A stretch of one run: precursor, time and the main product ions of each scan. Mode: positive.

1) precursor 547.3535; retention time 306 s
547.358 / 100
530.330 / 55
359.238 / 49
529.343 / 47
387.240 / 47
321.166 / 46
369.226 / 45
458.177 / 42
227.128 / 41
245.136 / 40
433.259 / 32
245.199 / 30
357.207 / 29
315.183 / 29

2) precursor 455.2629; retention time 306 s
455.263 / 100
437.281 / 40
328.175 / 36
453.183 / 32
269.143 / 30
452.909 / 30
453.264 / 29
169.089 / 28
227.124 / 28
249.141 / 28
119.085 / 27
209.121 / 26
295.115 / 26
117.059 / 26

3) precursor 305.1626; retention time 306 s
305.161 / 100
137.060 / 85
303.031 / 73
214.095 / 56
285.096 / 53
177.090 / 50
263.127 / 50
124.100 / 48
273.166 / 47
128.078 / 45
244.063 / 45
98.103 / 44
256.269 / 41
222.932 / 40

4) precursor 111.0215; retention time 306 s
99.010 / 100
97.026 / 98
100.017 / 98
79.020 / 94
106.015 / 89
97.010 / 86
92.001 / 77
91.027 / 74
109.024 / 49
91.872 / 29

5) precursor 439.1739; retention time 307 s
439.174 / 100
437.239 / 71
123.044 / 35
350.148 / 32
137.094 / 32
135.048 / 31
107.086 / 30
363.156 / 30
423.149 / 29
408.378 / 29
243.131 / 28
231.151 / 27
198.076 / 27
417.201 / 27

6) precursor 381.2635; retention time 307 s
381.261 / 100
203.028 / 17
379.197 / 17
363.220 / 15
179.141 / 14
244.109 / 14
228.072 / 14
341.209 / 14
335.159 / 13
361.160 / 13
149.136 / 13
350.215 / 13
320.109 / 12
362.223 / 12

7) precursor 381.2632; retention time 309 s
275.117 / 100
153.089 / 85
98.986 / 83
379.229 / 82
247.003 / 81
379.182 / 81
195.104 / 79
286.091 / 79
325.074 / 78
363.220 / 78
331.228 / 76
235.175 / 75
247.091 / 75
264.143 / 75

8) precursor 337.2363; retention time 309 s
337.236 / 100
335.222 / 59
319.232 / 48
210.987 / 47
242.129 / 47
289.152 / 46
335.669 / 45
123.042 / 41
335.261 / 41
159.029 / 40
121.103 / 39
265.092 / 39
220.130 / 39
279.195 / 39

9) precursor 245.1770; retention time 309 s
245.177 / 100
213.109 / 39
224.101 / 37
107.083 / 36
199.164 / 36
150.044 / 35
205.100 / 35
111.082 / 34
162.970 / 33
203.141 / 32
209.156 / 32
237.089 / 29
163.054 / 28
229.122 / 26

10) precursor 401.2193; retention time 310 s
401.219 / 100
111.046 / 67
129.053 / 66
183.105 / 29
201.114 / 29
329.163 / 29
336.702 / 27
399.325 / 27
153.087 / 21
259.138 / 21
320.861 / 21
383.695 / 21
184.129 / 21
221.085 / 21

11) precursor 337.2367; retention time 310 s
337.235 / 100
161.141 / 29
181.050 / 28
295.195 / 28
236.104 / 28
255.117 / 28
295.153 / 27
209.049 / 27
322.146 / 27
315.137 / 25
318.118 / 25
267.124 / 24
308.166 / 23
335.177 / 23

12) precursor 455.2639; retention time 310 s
455.259 / 100
153.055 / 24
205.055 / 23
453.200 / 22
227.127 / 22
231.091 / 21
277.207 / 21
183.107 / 20
214.139 / 19
351.173 / 19
185.095 / 18
197.099 / 18
292.118 / 18
319.209 / 18

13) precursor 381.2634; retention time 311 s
381.259 / 100
379.247 / 23
360.200 / 18
368.214 / 16
183.061 / 15
358.178 / 15
189.105 / 14
264.098 / 14
286.135 / 14
362.227 / 14
95.081 / 14
140.043 / 13
165.090 / 13
284.162 / 13

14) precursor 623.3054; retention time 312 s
623.305 / 100
621.384 / 23
621.358 / 17
426.114 / 14
620.363 / 11
437.207 / 10
380.206 / 10
203.104 / 9
235.187 / 9
356.835 / 9
512.807 / 9
209.159 / 9
262.187 / 9
341.172 / 9

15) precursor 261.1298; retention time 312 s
261.127 / 100
222.181 / 42
240.093 / 29
159.076 / 28
229.107 / 26
141.957 / 26
220.029 / 22
130.999 / 21
240.053 / 18
245.055 / 18
220.934 / 17
237.034 / 16
257.149 / 15
219.103 / 14

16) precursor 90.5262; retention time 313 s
88.022 / 100
79.019 / 65
86.881 / 23
79.034 / 20

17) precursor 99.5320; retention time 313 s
79.019 / 100
88.020 / 60
97.008 / 60
97.028 / 53
79.000 / 52

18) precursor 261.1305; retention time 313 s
229.087 / 100
240.182 / 52
105.064 / 43
231.104 / 43
195.090 / 42
163.149 / 41
220.059 / 33
222.193 / 33
194.080 / 30
163.108 / 19

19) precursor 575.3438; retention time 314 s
227.131 / 100
171.103 / 90
557.334 / 85
387.238 / 82
539.333 / 56
245.142 / 50
415.232 / 50
228.135 / 45
416.231 / 42
558.330 / 38
189.109 / 32
503.355 / 28
558.346 / 27
369.229 / 26

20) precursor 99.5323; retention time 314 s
90.522 / 100
99.532 / 98
88.005 / 84
81.519 / 80

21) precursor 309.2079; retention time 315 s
309.206 / 100
277.137 / 41
291.227 / 38
299.162 / 35
276.158 / 33
307.190 / 33
269.246 / 28
291.200 / 28
186.133 / 27
272.095 / 27
97.100 / 26
289.200 / 26
259.984 / 25
307.144 / 25

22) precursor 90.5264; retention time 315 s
88.024 / 100
79.019 / 46
88.049 / 41

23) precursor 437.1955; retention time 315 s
437.194 / 100
435.277 / 20
417.273 / 8
165.135 / 6
257.235 / 6
352.670 / 6
435.231 / 6
321.685 / 6
413.745 / 6
223.167 / 5
263.158 / 5
324.020 / 5
93.068 / 5
208.150 / 5

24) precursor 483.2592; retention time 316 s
483.257 / 100
481.289 / 25
184.077 / 21
119.092 / 19
465.791 / 18
227.136 / 16
175.112 / 16
325.193 / 16
227.064 / 15
239.119 / 15
309.191 / 15
397.179 / 15
121.105 / 15
95.087 / 15

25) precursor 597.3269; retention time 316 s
597.331 / 100
595.339 / 62
526.316 / 48
195.112 / 42
325.150 / 42
572.802 / 41
243.155 / 39
177.056 / 38
265.222 / 38
443.265 / 38
223.143 / 37
225.122 / 37
319.170 / 37
409.242 / 37

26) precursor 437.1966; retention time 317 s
437.196 / 100
435.277 / 12
435.226 / 8
348.330 / 8
121.043 / 7
306.143 / 7
397.155 / 7
377.228 / 7
360.306 / 7
376.335 / 6
422.378 / 6
265.125 / 6
358.126 / 6
237.037 / 6

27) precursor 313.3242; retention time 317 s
313.324 / 100
268.264 / 86
269.265 / 33
295.683 / 20
160.871 / 17
277.220 / 17
293.146 / 16
137.133 / 16
279.216 / 16
155.105 / 14
279.241 / 14
141.091 / 13
235.148 / 13
252.969 / 13

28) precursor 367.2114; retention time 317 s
367.208 / 100
365.188 / 47
365.137 / 42
365.220 / 36
157.010 / 29
105.069 / 29
208.181 / 28
267.066 / 28
328.222 / 28
125.095 / 27
341.238 / 26
325.103 / 26
177.130 / 25
326.076 / 25

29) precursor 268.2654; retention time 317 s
245.093 / 100
213.112 / 85
249.154 / 84
93.072 / 80
231.139 / 77
165.089 / 73
109.103 / 72
251.200 / 70
165.130 / 69
211.170 / 69
224.152 / 68
237.105 / 59
209.150 / 57
251.127 / 50

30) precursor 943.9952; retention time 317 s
944.001 / 100
451.226 / 37
347.083 / 37
776.862 / 36
936.341 / 35
612.285 / 34
530.373 / 34
629.400 / 34
353.216 / 33
648.762 / 33
940.454 / 33
440.238 / 32
171.114 / 31
717.442 / 31

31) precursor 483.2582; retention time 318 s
483.256 / 100
365.131 / 12
354.126 / 9
481.314 / 9
193.072 / 8
83.088 / 7
359.143 / 7
467.339 / 6
171.106 / 6
125.093 / 6
353.138 / 6
239.132 / 6
127.145 / 6
219.118 / 6

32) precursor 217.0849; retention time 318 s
149.100 / 100
185.109 / 91
91.053 / 87
80.954 / 84
82.029 / 77
177.151 / 76
159.109 / 73
199.129 / 56
163.108 / 28
152.084 / 24
177.819 / 19
202.042 / 8

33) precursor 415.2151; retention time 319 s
119.086 / 100
386.121 / 49
413.283 / 48
392.185 / 45
398.247 / 37
341.172 / 34
154.098 / 32
117.069 / 31
203.062 / 29
121.116 / 28
135.116 / 28
396.267 / 28
365.139 / 28
207.138 / 27

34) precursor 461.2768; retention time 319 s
227.127 / 100
273.167 / 94
443.259 / 73
125.099 / 64
107.083 / 59
228.145 / 44
171.101 / 38
315.112 / 37
441.275 / 37
82.945 / 35
255.200 / 35
181.104 / 34
348.178 / 33
227.161 / 32

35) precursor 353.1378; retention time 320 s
353.136 / 100
351.216 / 28
298.114 / 26
245.111 / 26
259.202 / 25
153.129 / 24
189.113 / 24
305.169 / 24
205.191 / 22
181.082 / 21
261.141 / 20
273.179 / 20
345.231 / 20
93.077 / 19

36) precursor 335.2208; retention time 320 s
335.222 / 100
267.134 / 13
190.890 / 12
185.081 / 12
191.072 / 11
215.127 / 11
233.156 / 11
221.031 / 11
229.141 / 10
296.197 / 10
121.096 / 10
314.166 / 9
333.129 / 9
313.151 / 9

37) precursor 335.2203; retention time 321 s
335.219 / 100
97.030 / 16
158.968 / 15
126.023 / 14
167.112 / 14
93.070 / 14
119.027 / 14
150.063 / 14
299.157 / 14
317.172 / 14
333.227 / 14
275.236 / 13
319.188 / 13
207.097 / 13

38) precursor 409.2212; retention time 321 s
409.222 / 100
407.237 / 13
376.319 / 13
121.066 / 11
299.136 / 11
252.232 / 10
371.172 / 10
368.286 / 10
280.091 / 9
107.969 / 9
209.080 / 9
224.104 / 9
327.076 / 9
196.106 / 9

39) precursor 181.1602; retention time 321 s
181.159 / 100
163.146 / 21
125.094 / 19
109.100 / 18
141.993 / 18
113.966 / 17
158.979 / 16
126.963 / 15
159.966 / 15
135.843 / 14
111.078 / 13
163.965 / 11
126.099 / 10
135.118 / 10

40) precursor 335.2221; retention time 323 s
335.220 / 100
333.210 / 18
295.133 / 15
181.117 / 13
301.215 / 13
225.104 / 12
293.178 / 11
295.092 / 11
161.134 / 10
278.239 / 10
311.923 / 10
97.067 / 10
328.399 / 10
107.090 / 10

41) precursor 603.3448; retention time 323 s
603.345 / 100
227.128 / 95
415.228 / 74
601.344 / 72
312.127 / 54
585.326 / 51
568.770 / 44
267.203 / 42
349.237 / 42
509.041 / 40
111.070 / 40
183.107 / 40
221.141 / 40
259.167 / 40

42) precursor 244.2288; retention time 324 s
244.229 / 100
203.142 / 22
214.102 / 11
227.203 / 11
85.068 / 9
129.066 / 8
143.990 / 8
150.112 / 8
165.091 / 8
203.067 / 8
213.095 / 8
204.147 / 8
158.991 / 8
225.197 / 8

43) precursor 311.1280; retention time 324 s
311.125 / 100
142.936 / 25
137.061 / 17
207.146 / 16
292.203 / 14
97.071 / 14
293.207 / 14
209.153 / 13
250.258 / 13
135.116 / 13
193.127 / 13
257.203 / 12
309.163 / 12
141.098 / 12

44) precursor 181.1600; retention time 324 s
181.160 / 100
138.067 / 17
125.093 / 16
137.136 / 15
140.959 / 15
123.123 / 15
111.076 / 14
139.122 / 12
109.103 / 11
155.140 / 11
95.091 / 10
108.089 / 10
163.146 / 9
125.046 / 7

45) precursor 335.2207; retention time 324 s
229.096 / 100
333.197 / 97
315.186 / 82
99.042 / 78
246.172 / 78
245.068 / 75
317.069 / 75
313.147 / 74
237.117 / 71
256.109 / 71
290.189 / 71
175.104 / 68
177.130 / 67
260.100 / 67

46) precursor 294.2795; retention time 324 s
294.280 / 100
277.209 / 25
204.104 / 20
127.109 / 18
247.244 / 16
91.055 / 16
135.115 / 15
189.110 / 14
264.186 / 14
119.088 / 13
271.032 / 13
181.125 / 13
183.118 / 12
193.196 / 12

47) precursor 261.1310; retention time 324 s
261.131 / 100
203.138 / 50
228.136 / 31
200.106 / 29
205.154 / 25
156.108 / 23
171.114 / 23
151.143 / 21
97.102 / 20
222.175 / 20
237.114 / 20
226.153 / 17
125.097 / 16
237.939 / 16

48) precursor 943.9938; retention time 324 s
943.986 / 100
208.075 / 34
592.334 / 30
297.153 / 29
795.398 / 29
201.048 / 27
614.241 / 26
215.133 / 25
355.231 / 25
365.164 / 25
257.302 / 24
631.270 / 24
287.156 / 23
298.159 / 23

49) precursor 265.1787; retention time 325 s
265.178 / 100
241.925 / 26
211.150 / 19
229.014 / 18
85.098 / 15
189.124 / 13
109.097 / 5

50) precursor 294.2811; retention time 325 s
109.068 / 100
235.169 / 81
276.250 / 78
142.119 / 75
215.180 / 75
186.098 / 72
135.115 / 71
231.215 / 66
253.134 / 65
181.160 / 64
247.122 / 64
265.251 / 62
161.124 / 61
143.103 / 60

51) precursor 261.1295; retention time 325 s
261.131 / 100
191.105 / 28
203.150 / 26
135.992 / 21
221.153 / 21
238.044 / 17
163.077 / 6

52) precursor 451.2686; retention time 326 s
451.270 / 100
449.266 / 82
211.089 / 37
263.160 / 31
449.327 / 28
401.191 / 27
448.275 / 26
405.241 / 23
433.225 / 23
307.175 / 23
449.216 / 23
93.072 / 22
380.167 / 22
246.075 / 22

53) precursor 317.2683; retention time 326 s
88.076 / 100
109.103 / 86
106.088 / 83
171.142 / 76
127.124 / 74
211.173 / 74
268.936 / 69
89.081 / 67
163.151 / 66
91.051 / 65
277.177 / 64
218.159 / 62
299.182 / 62
278.219 / 60

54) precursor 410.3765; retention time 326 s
410.375 / 100
376.322 / 22
377.327 / 13
338.342 / 8
393.345 / 8
350.341 / 7
348.323 / 7
367.364 / 6
252.235 / 4
390.200 / 4
109.098 / 4
333.320 / 4
313.144 / 4
358.301 / 3

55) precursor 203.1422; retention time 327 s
203.144 / 100
108.081 / 43
143.959 / 37
141.001 / 35
113.994 / 34
143.995 / 17

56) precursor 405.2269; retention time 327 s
405.230 / 100
403.248 / 46
364.175 / 24
359.278 / 23
397.155 / 23
275.731 / 22
362.921 / 22
360.329 / 21
115.074 / 19
262.142 / 19
396.220 / 19
262.116 / 18
292.040 / 18
245.062 / 18

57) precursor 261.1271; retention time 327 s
261.130 / 100
203.141 / 78
169.081 / 67
190.141 / 60
174.089 / 58
259.144 / 56
177.088 / 52
243.165 / 52
247.085 / 52
249.122 / 51
135.118 / 50
221.165 / 50
205.197 / 48
104.110 / 37

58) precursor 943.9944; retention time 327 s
943.997 / 100
307.158 / 33
939.816 / 33
266.147 / 31
261.141 / 30
193.086 / 29
489.296 / 29
217.760 / 28
421.268 / 28
459.264 / 28
311.119 / 27
854.856 / 27
203.062 / 27
319.114 / 27

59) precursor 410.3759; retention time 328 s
410.374 / 100
376.324 / 26
367.361 / 9
161.132 / 8
408.239 / 8
249.220 / 7
142.122 / 6
377.321 / 6
321.320 / 6
361.206 / 5
93.074 / 5
350.343 / 5
338.345 / 5
265.099 / 4

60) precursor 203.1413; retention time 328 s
162.986 / 100
201.144 / 83
80.978 / 77
180.205 / 77
160.967 / 72
171.108 / 72
180.018 / 49

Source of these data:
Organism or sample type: Homo sapiens
Mass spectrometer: maXis
Extract: ethanol-water (1:1)
Method: maXis Impact, ESI positive
Time: 4 months after first collection (Time2)
Material: phone surface swab
Study: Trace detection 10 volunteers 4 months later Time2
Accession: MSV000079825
